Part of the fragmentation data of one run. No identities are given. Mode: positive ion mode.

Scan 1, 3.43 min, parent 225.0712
strong (>30%): 179.0621 207.0572
medium (5-30%): 152.0505 180.0640 208.0592 225.0695
weak (<5%): 153.0480 181.0733 197.0718

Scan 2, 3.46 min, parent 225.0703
strong (>30%): 179.0625
medium (5-30%): 171.0493 180.0687 207.0552 208.0544
weak (<5%): 102.0299 143.0449 152.0533 170.0503 178.0222 181.0721 198.0864

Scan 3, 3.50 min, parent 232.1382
strong (>30%): 175.0626 232.1349
medium (5-30%): 146.0597 147.0688 176.0688 188.0759 189.0770 230.1552
weak (<5%): 159.0772 161.0693 185.0735 190.0891 200.1010 203.0879

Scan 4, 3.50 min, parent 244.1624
strong (>30%): 159.0681
medium (5-30%): 131.0732 146.0583 155.0826 158.0643 160.0721 166.0669 172.0776 173.0810 175.0645 184.0715 185.0798 186.0605 188.0775 199.1103 202.0898 203.0788 212.1122 213.0829 242.1566
weak (<5%): 93.0729 154.0839 156.0809 168.0774 176.0795 194.0960 198.0951

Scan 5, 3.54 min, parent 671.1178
strong (>30%): 347.0516
medium (5-30%): 246.0016 303.0662 348.0561 349.0450
weak (<5%): 110.0766 195.1099 215.0791 235.0915 241.0719 247.9999 249.1054 269.0801 328.9612 332.1718 347.3167 350.0665 354.2415 381.0173 409.1658 514.1642

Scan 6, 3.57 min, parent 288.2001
strong (>30%): 159.0717 160.0757 270.1910 286.1791 288.1958
medium (5-30%): 102.0877 131.0697 147.0677 151.0055 156.0844 157.0895 158.0626 162.0573 172.0757 174.0780 175.0655 176.0711 179.0526 184.0739 185.0735 186.0831 188.0688 194.0782 197.0826 198.0928 199.0973 202.0898 206.0785 211.0869 214.1089 227.0583 240.1289 271.1919
weak (<5%): 144.0453 146.0596 154.0760

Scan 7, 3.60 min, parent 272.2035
strong (>30%): 159.0688 172.0768 270.1875 272.2004
medium (5-30%): 93.0730 146.0596 147.0678 158.0598 160.0736 175.0614 184.0755 185.0810 188.0689 198.0930
weak (<5%): 120.0577 130.0718 145.0750 162.0580 170.0668 173.0779 178.0606 183.0584 186.0849 187.0910 197.0827 206.9031 213.1039 214.0798 228.0970 229.1670 235.1306 246.1761

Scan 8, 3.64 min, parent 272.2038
strong (>30%): 159.0684 270.1870 272.2017
medium (5-30%): 172.0766 173.0756 175.0599 184.0746 185.0830 186.0824 188.0690
weak (<5%): 104.0487 130.0647 131.0626 146.0570 156.0808 160.0791 162.0613 166.0836 167.0791 168.0803 173.1820 174.0892 176.0621 181.2089 182.0939 183.0866 184.1470 189.0757 196.1443 198.0842 201.9723 202.0810 212.1165

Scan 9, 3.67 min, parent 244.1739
strong (>30%): 159.0707 244.1716
medium (5-30%): 160.0740 172.0757 173.0812 175.0661 184.0760 185.0832 186.0867 242.1557
weak (<5%): 68.0181 120.0455 130.0672 131.0698 145.0494 146.0646 147.0679 151.9549 156.0845 158.0679 161.9688 168.0824 169.0873 177.0453 183.0585 188.0728 198.0996 200.0741 201.0846 211.1273

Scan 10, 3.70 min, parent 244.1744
strong (>30%): 159.0688 244.1723
medium (5-30%): 172.0754 173.0830 184.0768 242.1555
weak (<5%): 120.0508 130.0676 158.0637 160.0717 161.0782 162.0565 168.0776 169.0874 174.0639 175.0618 183.0626 185.0800 186.0834 188.0778 198.0674 202.0533 203.0700 204.1160 233.2480

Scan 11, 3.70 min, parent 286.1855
strong (>30%): 159.0668 172.0724 175.0640 183.0664 270.1880 286.1825
medium (5-30%): 84.8797 89.0405 146.0632 156.0846 158.0660 160.0739 162.0590 176.0713 180.0817 184.0770 185.0851 186.0900 196.0729 197.0918 198.0916 199.1007 202.0871 206.0697 206.8941 210.0973 213.1204 226.1278 238.1216 240.1425 242.1620 271.1942
weak (<5%): 161.0777 168.0859 174.0555 188.0738

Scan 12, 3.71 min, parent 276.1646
strong (>30%): 174.0805 175.0645 274.1848 276.1620
medium (5-30%): 130.0646 145.0802 146.0743 147.0717 159.0694 160.0518 161.0777 172.0763 173.0729 176.0680 178.0562 186.0953 188.0765 189.0812 191.0663 214.1266 216.1019 230.1295 258.1509 259.1454 270.7664
weak (<5%): 187.0563 200.0742 236.0603 273.2003

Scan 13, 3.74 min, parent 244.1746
strong (>30%): 159.0696 244.1726
medium (5-30%): 160.0753 172.0776 184.0747 242.1546
weak (<5%): 92.0614 98.0607 120.0472 121.0309 130.0662 145.0542 147.0606 158.0569 161.0419 168.0848 173.0788 174.0916 175.0645 185.0848 198.0898 200.1108

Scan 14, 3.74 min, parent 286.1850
strong (>30%): 159.0711 184.0785 198.0948 270.1868 286.1848
medium (5-30%): 103.0565 116.0480 117.0597 144.0715 145.0532 156.0807 158.0711 160.0729 162.0553 170.0591 171.0748 172.0823 174.0573 175.0675 176.0718 183.0726 185.0886 186.0859 187.0829 188.0723 190.2174 196.0748 197.0873 199.0967 209.0827 210.0978 216.1033 228.1309 247.1280 268.1823 284.2082

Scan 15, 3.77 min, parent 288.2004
strong (>30%): 159.0700 198.0908 270.1884 286.1840 288.1967
medium (5-30%): 158.0622 160.0724 162.0541 172.0755 173.0781 175.0635 183.0650 184.0742 186.0890 187.0964 188.0691 199.0994 200.0999 240.1426 271.1890
weak (<5%): 129.0706 143.0984 146.0579 156.0643 170.0920 175.1253 176.0669 177.0455 185.0834 202.0902 211.1151 212.1070 214.1268 223.1089 268.1824 269.1784

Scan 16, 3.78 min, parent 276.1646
strong (>30%): 175.0651 274.1808
medium (5-30%): 130.0650 135.0701 146.0626 147.0683 156.0608 159.0682 162.0617 172.0802 173.0898 176.0661 186.0756 187.0699 188.0654 189.0785 191.0607 202.0876 258.1479 276.1646
weak (<5%): 174.0826 177.0710 192.0679 227.0780 259.1455 260.1522 273.1658

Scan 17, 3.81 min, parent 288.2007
strong (>30%): 159.0689 270.1858 286.1815 288.1976
medium (5-30%): 158.0609 160.0746 162.0541 172.0765 173.0837 175.0633 184.0759 186.0894 198.0903 199.0978 271.1899
weak (<5%): 120.0506 130.0644 133.0695 145.8795 146.0612 147.0640 169.0871 174.0597 183.0726 185.0876 188.0727 189.0753 196.0748 197.0825 200.1051 210.0877 212.1167 214.1191 226.1222 228.1419 240.1365

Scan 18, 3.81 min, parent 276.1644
strong (>30%): 175.0646 274.1830
medium (5-30%): 130.0571 147.0676 159.0703 160.0708 172.0718 176.0694 184.0800 186.0865 188.0692 202.0897 204.0610 214.1262 258.1764 273.2080 276.1664
weak (<5%): 119.0678 121.1076 134.0493 146.0662 161.0531 162.0542 178.0562 187.0925 189.0753 201.1071 216.1084 230.1134

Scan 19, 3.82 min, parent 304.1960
strong (>30%): 286.1795
medium (5-30%): 70.0676 130.0644 144.0528 146.0567 147.0445 158.0570 159.0691 160.0676 162.0497 170.0583 172.0800 174.0520 175.0612 179.0611 186.0590 188.0732 198.0950 199.0652 214.0796 215.0881 217.0886 228.1064 256.2080 266.1701 284.1774 285.1703 287.1891 302.1737 304.1942
weak (<5%): 161.0773

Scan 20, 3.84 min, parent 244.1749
strong (>30%): 159.0695 244.1718
medium (5-30%): 160.0743 172.0776 175.0647 184.0781 242.1592
weak (<5%): 106.0347 130.0678 145.0515 146.0569 147.0678 154.0682 158.0580 161.0775 168.0831 173.0845 176.0712 185.0867 188.0689 190.0850 202.0899

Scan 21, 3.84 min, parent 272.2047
strong (>30%): 159.0701 184.0770 270.1854 272.2012
medium (5-30%): 160.0739 168.0825 172.0770 173.0860 175.0654 185.0816 186.0908 198.0930
weak (<5%): 106.9689 120.0438 130.0630 143.0754 145.0494 146.0613 147.0744 156.0766 158.0615 162.0548 169.0790 170.0668 171.0992 174.0597 178.0435 181.0887 181.2088 182.1023 187.0790 188.0742 199.0883 200.1114 210.0972 270.0115

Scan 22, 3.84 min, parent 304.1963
strong (>30%): 286.1829
medium (5-30%): 132.0536 159.0676 162.0544 172.0762 174.0554 175.0661 176.0712 177.0792 184.0776 188.0689 189.0756 198.1004 201.0762 202.0899 210.1064 214.0892 217.0844 227.1257 268.1711 284.1722 287.1850
weak (<5%): 131.0770 160.0678 196.0817 285.1772 302.1739

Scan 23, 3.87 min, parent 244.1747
strong (>30%): 159.0690 184.0772 244.1724
medium (5-30%): 160.0727 168.0824 172.0768 185.0833 186.0855 242.1559
weak (<5%): 130.0660 158.0610 161.0790 173.0816 175.0668 187.0954 198.0908

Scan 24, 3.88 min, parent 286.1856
strong (>30%): 159.0689 172.0759 175.0643 184.0755 286.1818
medium (5-30%): 117.0592 120.0539 130.0645 132.0816 144.0453 145.0032 146.0605 147.0706 156.0924 157.0895 158.0661 160.0765 162.0535 168.0774 171.0721 174.0556 176.0677 181.0885 183.0718 188.0733 198.0902 199.0951 200.0772 201.0837 210.0878 212.1119 226.1206 254.1511 268.1708 270.1867 284.1992

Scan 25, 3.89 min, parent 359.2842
strong (>30%): 260.1671
medium (5-30%): 159.0680 162.0579 175.0659 198.0951 242.1715 244.1738 261.1652 341.2486
weak (<5%): 229.1533 243.0056 262.1744

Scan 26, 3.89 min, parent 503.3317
strong (>30%): 244.1717 260.1655
medium (5-30%): 242.1572 243.1563 245.1710 261.1697
weak (<5%): 246.1717

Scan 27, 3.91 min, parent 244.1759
strong (>30%): 159.0697 244.1728
medium (5-30%): 160.0725 172.0770
weak (<5%): 130.0668 158.0611 173.0826 184.0773 186.0668

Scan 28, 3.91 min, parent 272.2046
strong (>30%): 184.0765 270.1865 272.2025
medium (5-30%): 159.0701 172.0786 173.0843 185.0812 186.0885 198.0965
weak (<5%): 116.0512 119.0747 120.0436 130.0644 131.0724 132.0713 140.9557 146.0614 147.0685 158.0631 160.0728 161.0773 162.0521 167.0705 168.0829 170.0690 175.0608 183.0722 188.0689 200.1059 211.1423 212.0975 214.1106 228.1064 241.1507

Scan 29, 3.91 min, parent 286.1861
strong (>30%): 159.0714 162.0551 175.0655 184.0766 198.0919 286.1830
medium (5-30%): 145.0525 147.0650 155.0904 156.0799 158.0631 160.0738 161.0771 171.0718 172.0742 173.0822 174.0594 176.0679 178.0729 183.0691 186.0838 188.0732 200.1048 201.0835 210.0916 212.1087 240.1367 252.2541 270.1875
weak (<5%): 93.0606 115.0607 185.0840 213.1427 228.1412 268.1657 284.1903

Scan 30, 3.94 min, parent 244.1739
strong (>30%): 159.0689 244.1723
medium (5-30%): 160.0723 172.0778 184.0754 186.0588
weak (<5%): 120.0855 130.0643 161.0751 173.0839 185.0878 187.0553 188.0720 200.0717 201.0759 242.1544

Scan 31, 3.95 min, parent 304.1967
strong (>30%): 286.1822
medium (5-30%): 146.0625 159.0675 162.0539 172.0799 175.0625 176.0762 184.0782 186.0831 198.0903 287.1827 304.1972
weak (<5%): 130.0670 158.0640 160.0788 174.0651 183.0695 185.0845 188.0759 199.0990 212.1097 213.1199 226.1237 240.1361 244.1794 268.1660 302.1744

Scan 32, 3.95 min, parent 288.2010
strong (>30%): 159.0698 288.1976
medium (5-30%): 160.0753 162.0571 172.0783 174.0576 175.0629 183.0663 184.0743 185.0850 188.0723 198.0910 199.1027 286.1800
weak (<5%): 130.0667 144.0444 145.0533 146.0630 147.0711 156.0864 158.0562 163.0587 168.0855 170.0690 173.0854 176.0672 177.0704 186.0902 187.0858 189.0793 201.0849 212.1086 226.1177 240.1420 270.1785 271.1855

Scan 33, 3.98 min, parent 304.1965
strong (>30%): 175.0647 286.1823 287.1851
medium (5-30%): 130.0681 146.0611 174.0564 176.0680 186.0556 188.0714 200.0685 214.0887 302.1735
weak (<5%): 134.0640 141.1070 147.0807 149.1310 158.0655 162.0607 184.0693 187.0557 189.0752 201.0758 203.0842 212.1066 216.0988 217.0839 230.2002 238.2488 246.1656 258.1911 284.1789 288.1916

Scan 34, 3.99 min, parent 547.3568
strong (>30%): 260.1657 286.1810 288.1979
medium (5-30%): 160.0761 261.1741 273.2047 274.1750 287.1879 289.1998 292.1405 379.1646
weak (<5%): 159.0729 173.0892 215.1347 224.1758 271.1749 290.1889 306.0083

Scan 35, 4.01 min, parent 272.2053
strong (>30%): 159.0680 184.0769 270.1870 272.2017
medium (5-30%): 160.0720 168.0822 172.0781 175.0693 185.0824 186.0878
weak (<5%): 130.0677 145.0544 158.0604 161.0773 162.0598 170.0658 173.0794 174.0955 183.0692 188.0708 196.1170 198.0918 202.0828 214.1261 256.1732

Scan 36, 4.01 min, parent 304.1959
strong (>30%): 159.0662 175.0637 286.1818
medium (5-30%): 106.0214 116.0543 142.1312 146.0588 148.0355 158.0627 160.0686 167.1281 172.0717 174.0603 176.0740 185.0870 186.0534 188.0798 189.0753 190.1550 198.0949 199.0854 200.0647 201.0809 202.0834 204.0700 214.0859 226.1560 240.1518 256.1722 276.0890 284.1989 285.1735 287.1894 302.1815 304.1961
weak (<5%): 147.0598

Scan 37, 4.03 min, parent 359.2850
strong (>30%): 260.1663
medium (5-30%): 120.0505 135.1142 159.0690 168.0111 175.0658 176.0653 189.0753 204.1975 228.1448 258.1913 261.1706 273.0995 357.1865
weak (<5%): 262.1942 276.9901

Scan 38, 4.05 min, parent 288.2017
strong (>30%): 159.0698 175.0640 286.1804
medium (5-30%): 130.0643 146.0589 158.0629 160.0741 162.0560 172.0772 173.0813 174.0544 176.0688 183.0654 184.0766 185.0825 186.0875 188.0694 189.0804 198.0942 199.0955 201.0831 270.1862
weak (<5%): 91.0544 128.0525 132.0712 134.0639 144.0462 145.0531 147.0687 156.0799 163.0549 168.0797 187.0624 212.1106 213.1128 254.1609

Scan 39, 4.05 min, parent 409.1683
strong (>30%): 257.2393 268.6717 309.1610

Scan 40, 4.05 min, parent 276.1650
strong (>30%): 175.0634 274.1819
medium (5-30%): 146.0597 147.0661 159.0692 162.0583 176.0696 188.0730 202.0889 273.2021 276.1611
weak (<5%): 77.0413 83.9892 130.0715 160.0704 163.0562 172.0767 173.0891 174.0818 177.0618 178.0539 186.0863 187.0954 189.0777 201.1028 203.0880 214.1220 216.1280 230.1199

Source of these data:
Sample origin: Pseudomonas aeruginosa
Mass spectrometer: microTOF LC
Sample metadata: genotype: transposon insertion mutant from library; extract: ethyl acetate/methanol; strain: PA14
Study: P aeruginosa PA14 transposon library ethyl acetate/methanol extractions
